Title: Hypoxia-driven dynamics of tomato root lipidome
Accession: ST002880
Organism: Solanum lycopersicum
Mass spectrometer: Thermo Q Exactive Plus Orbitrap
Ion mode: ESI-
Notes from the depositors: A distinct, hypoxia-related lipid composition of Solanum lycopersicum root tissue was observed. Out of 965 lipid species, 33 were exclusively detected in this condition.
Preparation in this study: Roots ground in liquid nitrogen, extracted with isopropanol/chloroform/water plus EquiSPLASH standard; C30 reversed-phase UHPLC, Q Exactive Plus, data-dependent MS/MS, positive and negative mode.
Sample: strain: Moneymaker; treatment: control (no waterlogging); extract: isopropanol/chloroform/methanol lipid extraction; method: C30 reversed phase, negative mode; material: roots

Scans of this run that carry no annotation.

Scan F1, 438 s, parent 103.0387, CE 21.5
57.0331=94 99.9244=45 100.9246=100 103.0388=39.

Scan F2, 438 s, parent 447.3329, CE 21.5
52.9661=40 55.9907=36 70.9020=100 70.9061=94 74.8828=43 225.0079=46 283.2632=57 360.2030=46 383.1945=49.

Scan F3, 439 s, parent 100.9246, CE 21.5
99.9244=27 100.8981=1 100.9247=24 100.9322=100 100.9631=1.

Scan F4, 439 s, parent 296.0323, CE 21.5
70.9507=7 120.0607=1 128.0509=1 200.8870=1 277.2162=1 296.0322=100.

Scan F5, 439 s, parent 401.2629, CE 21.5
89.0955=2 147.0549=4 162.0248=4 163.0323=27 199.8502=5 283.7825=13 355.2266=5 373.2690=17 401.2632=100.

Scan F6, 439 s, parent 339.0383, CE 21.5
51.0055=2 163.1125=8 176.0041=28 177.0122=13 248.8260=22 260.3144=2 321.2084=3 339.0381=100.

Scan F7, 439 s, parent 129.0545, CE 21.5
84.9373=30 84.9834=25 85.0279=40 99.9242=100 129.0546=22.

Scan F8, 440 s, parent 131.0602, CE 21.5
69.0898=53 85.0645=5 87.0437=13 98.9380=4 99.9244=22 100.8926=2 110.1457=2 113.9249=83 131.0604=100.

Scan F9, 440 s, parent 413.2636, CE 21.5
85.9619=2 147.0540=6 162.0245=3 163.0325=43 194.0148=12 385.2682=23 413.2616=100.

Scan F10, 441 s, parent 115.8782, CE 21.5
70.9653=9 99.9244=100 115.8792=6.

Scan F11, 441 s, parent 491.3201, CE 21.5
89.0190=1 96.9589=1 140.1065=1 192.9301=1 193.9259=1 226.1828=1 298.8656=1 450.0306=1 491.3202=100.

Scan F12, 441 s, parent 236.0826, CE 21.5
65.9157=10 70.0352=100 71.9013=11 91.9300=24 95.0932=9 103.9188=31 145.9292=16 146.9376=13 157.1447=11 174.0089=26 176.0246=74 178.0403=89 206.8629=10 236.0850=21.

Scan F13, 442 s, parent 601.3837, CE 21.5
163.0325=100 601.3787=3.

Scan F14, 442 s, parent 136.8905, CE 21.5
93.0331=35 98.0620=2 136.8905=100.

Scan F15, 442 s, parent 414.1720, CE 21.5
70.9845=34 80.9701=7 99.9242=57 100.9320=18 115.9191=31 144.9227=39 163.0323=24 164.0356=11 168.1843=6 271.8144=9 369.1742=100 386.2721=24.

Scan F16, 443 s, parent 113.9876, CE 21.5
68.9943=100 69.9976=75 97.9298=49 113.9877=15.

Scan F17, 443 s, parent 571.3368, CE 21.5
163.0325=2 233.1115=100.

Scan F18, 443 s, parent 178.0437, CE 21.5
84.9889=2 116.9197=3 134.8739=10 134.9866=7 146.0472=8 161.8891=3 162.0248=63 162.8894=2 178.0435=100.

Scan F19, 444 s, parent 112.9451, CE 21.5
68.9943=100 69.4485=3.

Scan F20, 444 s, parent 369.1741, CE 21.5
99.9250=2 116.9271=7 199.8774=2 199.8941=2 233.1653=3 295.1816=10 369.1731=100.

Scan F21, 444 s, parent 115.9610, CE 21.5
99.9244=100 115.9572=5.

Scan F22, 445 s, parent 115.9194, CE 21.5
99.9243=10 115.9194=100.

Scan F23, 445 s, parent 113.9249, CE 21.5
68.9943=19 69.9976=18 97.9298=12 113.9249=100.

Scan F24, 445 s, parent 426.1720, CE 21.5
99.9244=62 100.9322=19 115.9195=33 116.9271=4 144.9223=37 261.9504=5 262.9519=8 381.1739=100.

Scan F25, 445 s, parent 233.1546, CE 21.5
50.0808=1 83.0487=1 122.1348=1 163.0327=3 201.1317=1 233.1543=100.

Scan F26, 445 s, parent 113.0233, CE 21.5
68.9943=100 69.7650=2.

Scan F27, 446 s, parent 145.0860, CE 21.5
71.0190=4 83.0486=3 99.9241=7 100.9322=83 101.9325=8 115.9194=100 116.9194=12 116.9272=5.

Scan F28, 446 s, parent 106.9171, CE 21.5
59.9721=21 65.9968=23 89.9245=52 106.9170=100.

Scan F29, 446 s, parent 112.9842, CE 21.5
68.9943=100 112.9843=10.

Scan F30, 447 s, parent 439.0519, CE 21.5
68.9943=8 112.9843=79 162.0257=4 163.0326=4 325.0589=100.
